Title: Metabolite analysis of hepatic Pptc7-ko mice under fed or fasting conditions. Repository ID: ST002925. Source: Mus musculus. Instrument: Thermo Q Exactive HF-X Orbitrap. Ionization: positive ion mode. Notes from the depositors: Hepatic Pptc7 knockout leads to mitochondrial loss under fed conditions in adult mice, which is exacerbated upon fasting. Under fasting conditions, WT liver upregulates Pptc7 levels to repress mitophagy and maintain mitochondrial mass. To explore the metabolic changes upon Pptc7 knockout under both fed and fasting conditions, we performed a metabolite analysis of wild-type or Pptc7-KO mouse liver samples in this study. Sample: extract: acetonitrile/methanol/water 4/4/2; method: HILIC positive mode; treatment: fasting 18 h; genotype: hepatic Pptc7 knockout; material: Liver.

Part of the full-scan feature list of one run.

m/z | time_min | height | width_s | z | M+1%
504.342 | 8.21 | 4.6e5 | 4 | - | -
292.053 | 8.21 | 3.9e5 | 5 | - | -
300.289 | 8.21 | 3.8e5 | 3 | - | -
226.024 | 8.21 | 3.6e5 | 5 | - | -
123.941 | 8.21 | 3.6e5 | 31 | - | -
191.040 | 8.21 | 3.5e5 | 2 | - | -
139.914 | 8.21 | 3.1e5 | 2 | - | -
140.068 | 8.21 | 2.7e5 | 3 | - | -
865.527 | 8.22 | 2.7e5 | 17 | - | -
165.102 | 8.23 | 3.9e5 | 4 | - | -
160.133 | 8.24 | 1.8e6 | 5 | 1 | 8
358.258 | 8.24 | 7.6e5 | 3 | 1 | 19
360.274 | 8.25 | 7.5e5 | 3 | - | -
74.097 | 8.26 | 1.7e6 | 21 | - | -
570.282 | 8.27 | 4.8e5 | 5 | 1 | 37
193.097 | 8.27 | 2.8e5 | 4 | - | -
209.092 | 8.28 | 4.5e5 | 6 | - | -
124.087 | 8.29 | 1.1e6 | 11 | - | -
526.313 | 8.29 | 5.9e5 | 4 | 1 | 27
100.112 | 8.29 | 4.9e5 | 8 | - | -
112.087 | 8.30 | 8.4e5 | 10 | - | -
101.071 | 8.34 | 1.1e6 | 12 | - | -
170.128 | 8.34 | 6.8e5 | 16 | - | -
282.167 | 8.34 | 6.7e5 | 3 | - | -
262.091 | 8.34 | 3.3e5 | 5 | - | -
240.109 | 8.34 | 3.1e5 | 8 | - | -
156.113 | 8.35 | 1.1e6 | 17 | - | -
85.077 | 8.35 | 5.5e5 | 10 | - | -
332.242 | 8.36 | 7.3e5 | 3 | - | -
115.087 | 8.36 | 6.0e5 | 20 | - | -
146.117 | 8.36 | 4.0e5 | 12 | - | -
173.128 | 8.38 | 2.5e6 | 6 | 1 | 9
293.078 | 8.38 | 1.6e6 | 6 | 1 | 12
217.092 | 8.38 | 1.5e6 | 6 | 1 | 7
685.434 | 8.38 | 1.4e6 | 20 | 1 | 54
277.100 | 8.38 | 1.0e6 | 6 | 1 | 15
258.068 | 8.38 | 9.8e5 | 6 | 1 | 11
192.039 | 8.38 | 8.6e5 | 7 | - | -
255.119 | 8.38 | 7.2e5 | 5 | 1 | 11
271.096 | 8.38 | 6.5e5 | 5 | - | -
329.142 | 8.38 | 6.1e5 | 5 | - | -
405.128 | 8.38 | 5.5e5 | 5 | - | -
133.099 | 8.38 | 5.3e5 | 5 | - | -
340.071 | 8.38 | 5.2e5 | 10 | - | -
364.151 | 8.38 | 5.0e5 | 5 | 1 | 16
794.548 | 8.38 | 3.9e5 | 5 | 1 | 65
342.169 | 8.38 | 3.9e5 | 4 | - | -
236.074 | 8.38 | 3.8e5 | 6 | - | -
318.077 | 8.38 | 3.2e5 | 10 | - | -
389.150 | 8.38 | 2.9e5 | 5 | - | -
312.049 | 8.38 | 2.8e5 | 5 | - | -
750.521 | 8.39 | 1.9e6 | 5 | 1 | 49
74.072 | 8.39 | 1.1e6 | 4 | - | -
316.211 | 8.39 | 9.7e5 | 7 | 1 | 16
502.279 | 8.39 | 5.6e5 | 5 | 1 | 29
623.348 | 8.41 | 3.7e5 | 8 | 1 | 28
245.222 | 8.41 | 3.5e5 | 5 | - | -
145.097 | 8.41 | 2.8e5 | 5 | - | -
177.102 | 8.42 | 3.2e6 | 3 | 1 | 9
190.097 | 8.42 | 9.5e5 | 3 | - | -
173.071 | 8.42 | 8.5e5 | 3 | - | -
174.149 | 8.42 | 5.0e5 | 5 | - | -
235.107 | 8.42 | 4.1e5 | 3 | - | -
112.087 | 8.43 | 1.0e6 | 5 | 1 | 6
130.106 | 8.43 | 3.2e5 | 22 | - | -
130.123 | 8.45 | 1.3e6 | 11 | 1 | 9
162.149 | 8.45 | 5.4e5 | 4 | - | -
659.404 | 8.47 | 2.9e5 | 9 | 1 | 41
597.333 | 8.48 | 2.8e5 | 7 | 1 | 31
148.025 | 8.49 | 6.7e5 | 10 | - | -
952.400 | 8.49 | 4.0e5 | 4 | 1 | 39
199.101 | 8.50 | 4.6e5 | 5 | - | -
192.101 | 8.50 | 2.9e5 | 6 | - | -
434.312 | 8.51 | 5.6e5 | 16 | - | -
166.134 | 8.52 | 2.8e5 | 11 | - | -
146.060 | 8.53 | 3.3e5 | 6 | - | -
159.091 | 8.54 | 1.5e6 | 5 | 1 | 10
265.177 | 8.54 | 1.1e6 | 7 | 1 | 13
249.061 | 8.54 | 8.7e5 | 5 | 1 | 12
253.238 | 8.54 | 5.3e5 | 10 | 1 | 17
158.084 | 8.54 | 5.0e5 | 5 | - | -
304.211 | 8.55 | 9.8e5 | 3 | 1 | 16
284.098 | 8.55 | 8.7e5 | 6 | 1 | 12
152.056 | 8.55 | 8.4e5 | 5 | - | -
268.151 | 8.55 | 6.2e5 | 6 | - | -
862.553 | 8.55 | 5.9e5 | 29 | 1 | 41
306.080 | 8.55 | 5.2e5 | 5 | - | -
830.562 | 8.55 | 5.0e5 | 34 | - | -
613.281 | 8.55 | 3.4e5 | 4 | 1 | 36
168.149 | 8.56 | 2.4e6 | 4 | 1 | 10
98.097 | 8.56 | 1.3e6 | 4 | - | -
302.196 | 8.57 | 1.3e6 | 4 | 1 | 16
69.070 | 8.57 | 3.4e5 | 4 | - | -
80.050 | 8.57 | 2.9e5 | 10 | - | -
139.098 | 8.58 | 1.8e6 | 3 | - | -
87.100 | 8.58 | 1.3e6 | 7 | - | -
234.196 | 8.58 | 1.2e6 | 4 | 1 | 14
120.102 | 8.58 | 1.0e6 | 3 | - | -
102.092 | 8.58 | 9.5e5 | 5 | - | -
599.547 | 8.58 | 7.7e5 | 3 | 2 | 76
100.087 | 8.58 | 7.7e5 | 38 | - | -
217.092 | 8.58 | 6.9e5 | 6 | - | -
277.100 | 8.58 | 6.5e5 | 4 | 1 | 16
192.039 | 8.58 | 5.2e5 | 6 | - | -
114.103 | 8.58 | 4.3e5 | 3 | - | -
177.069 | 8.58 | 4.1e5 | 6 | - | -
271.096 | 8.58 | 3.8e5 | 4 | - | -
255.119 | 8.58 | 3.6e5 | 4 | - | -
122.071 | 8.58 | 3.3e5 | 3 | - | -
318.077 | 8.58 | 3.0e5 | 6 | - | -
236.074 | 8.58 | 2.7e5 | 5 | - | -
400.034 | 8.58 | 2.6e5 | 3 | 3 | 60
293.078 | 8.60 | 1.2e6 | 5 | 1 | 13
334.054 | 8.60 | 7.5e5 | 5 | 1 | 13
220.180 | 8.60 | 5.0e5 | 33 | - | -
416.057 | 8.60 | 3.7e5 | 4 | - | -
140.118 | 8.60 | 3.1e5 | 5 | - | -
200.996 | 8.63 | 9.9e5 | 38 | - | -
199.999 | 8.65 | 2.8e6 | 48 | - | -
199.001 | 8.65 | 2.3e6 | 44 | - | -
281.952 | 8.65 | 3.9e5 | 32 | - | -
623.348 | 8.66 | 9.2e5 | 5 | 1 | 33
659.404 | 8.66 | 4.7e5 | 5 | 1 | 33
645.331 | 8.66 | 3.6e5 | 4 | 1 | 32
158.117 | 8.68 | 5.5e5 | 7 | - | -
621.333 | 8.68 | 3.7e5 | 4 | 1 | 35
597.333 | 8.69 | 4.7e5 | 4 | 1 | 40
351.001 | 8.70 | 6.9e5 | 46 | - | -
164.074 | 8.70 | 5.6e5 | 5 | - | -
433.004 | 8.70 | 3.8e5 | 30 | - | -
187.998 | 8.70 | 3.2e5 | 46 | - | -
595.317 | 8.70 | 2.9e5 | 4 | - | -
130.086 | 8.74 | 5.8e5 | 7 | - | -
201.052 | 8.75 | 3.2e5 | 6 | - | -
202.118 | 8.76 | 1.0e6 | 7 | 1 | 10
189.970 | 8.77 | 3.3e5 | 49 | - | -
189.134 | 8.77 | 2.9e5 | 3 | - | -
862.553 | 8.80 | 5.1e5 | 4 | - | -
225.029 | 8.81 | 4.7e5 | 73 | - | -
254.136 | 8.88 | 2.8e6 | 7 | 1 | 13
282.119 | 8.88 | 1.6e6 | 4 | 1 | 11
133.032 | 8.88 | 1.6e6 | 6 | 1 | 6
194.022 | 8.88 | 1.1e6 | 7 | - | -
102.038 | 8.88 | 5.9e5 | 6 | - | -
104.053 | 8.88 | 5.2e5 | 6 | - | -
85.029 | 8.88 | 2.6e5 | 7 | - | -
265.177 | 8.89 | 4.5e5 | 16 | 1 | 12
288.180 | 8.92 | 3.6e5 | 5 | - | -
124.024 | 8.96 | 4.5e5 | 29 | - | -
167.154 | 8.97 | 1.2e6 | 64 | - | -
180.044 | 8.97 | 3.1e5 | 41 | - | -
206.077 | 8.98 | 3.0e6 | 59 | - | -
247.004 | 8.98 | 2.1e6 | 37 | 1 | 14
323.040 | 8.98 | 8.6e5 | 54 | - | -
329.006 | 8.98 | 8.3e5 | 35 | 1 | 19
364.016 | 8.98 | 7.7e5 | 35 | 1 | 20
426.987 | 8.98 | 7.1e5 | 33 | - | -
166.055 | 8.98 | 4.9e5 | 58 | - | -
208.075 | 8.98 | 4.5e5 | 41 | 1 | 11
278.955 | 8.98 | 4.5e5 | 36 | - | -
183.061 | 8.98 | 4.0e5 | 56 | - | -
103.087 | 8.98 | 3.5e5 | 5 | - | -
344.984 | 8.99 | 2.3e6 | 35 | 1 | 10
404.992 | 8.99 | 6.0e5 | 33 | 1 | 22
502.973 | 8.99 | 5.4e5 | 26 | - | -
360.958 | 8.99 | 2.8e5 | 36 | - | -
304.007 | 9.00 | 1.3e6 | 34 | 1 | 10
420.970 | 9.00 | 1.0e6 | 34 | 1 | 13
338.967 | 9.00 | 7.1e5 | 27 | 1 | 13
206.027 | 9.00 | 6.7e5 | 38 | - | -
271.972 | 9.00 | 3.8e5 | 49 | - | -
486.995 | 9.00 | 2.8e5 | 34 | 1 | 30
508.990 | 9.00 | 2.7e5 | 33 | - | -
199.039 | 9.01 | 5.3e5 | 43 | - | -
263.985 | 9.01 | 3.6e5 | 35 | - | -
288.030 | 9.01 | 2.9e5 | 36 | - | -
124.087 | 9.04 | 7.5e5 | 10 | - | -
150.112 | 9.04 | 3.5e5 | 6 | - | -
166.083 | 9.05 | 3.3e5 | 5 | - | -
379.993 | 9.06 | 9.5e5 | 34 | - | -
297.991 | 9.06 | 8.9e5 | 54 | - | -
276.180 | 9.06 | 8.4e5 | 4 | 1 | 14
223.008 | 9.06 | 5.6e5 | 55 | - | -
202.155 | 9.06 | 4.1e5 | 6 | - | -
162.014 | 9.06 | 3.0e5 | 5 | - | -
225.072 | 9.08 | 4.0e5 | 54 | - | -
154.134 | 9.08 | 3.2e5 | 48 | - | -
79.990 | 9.09 | 6.0e5 | 5 | - | -
230.124 | 9.09 | 2.7e5 | 3 | - | -
322.990 | 9.10 | 3.0e5 | 37 | 1 | 19
180.978 | 9.11 | 1.2e6 | 56 | - | -
178.144 | 9.11 | 4.1e5 | 5 | - | -
225.207 | 9.13 | 7.2e5 | 29 | 1 | 16
79.990 | 9.13 | 6.4e5 | 7 | - | -
191.040 | 9.13 | 5.6e5 | 5 | - | -
169.986 | 9.13 | 5.1e5 | 5 | - | -
212.991 | 9.13 | 2.6e5 | 7 | - | -
148.097 | 9.13 | 2.6e5 | 7 | - | -
244.111 | 9.14 | 8.1e5 | 4 | 1 | 12
223.058 | 9.15 | 7.8e5 | 56 | - | -
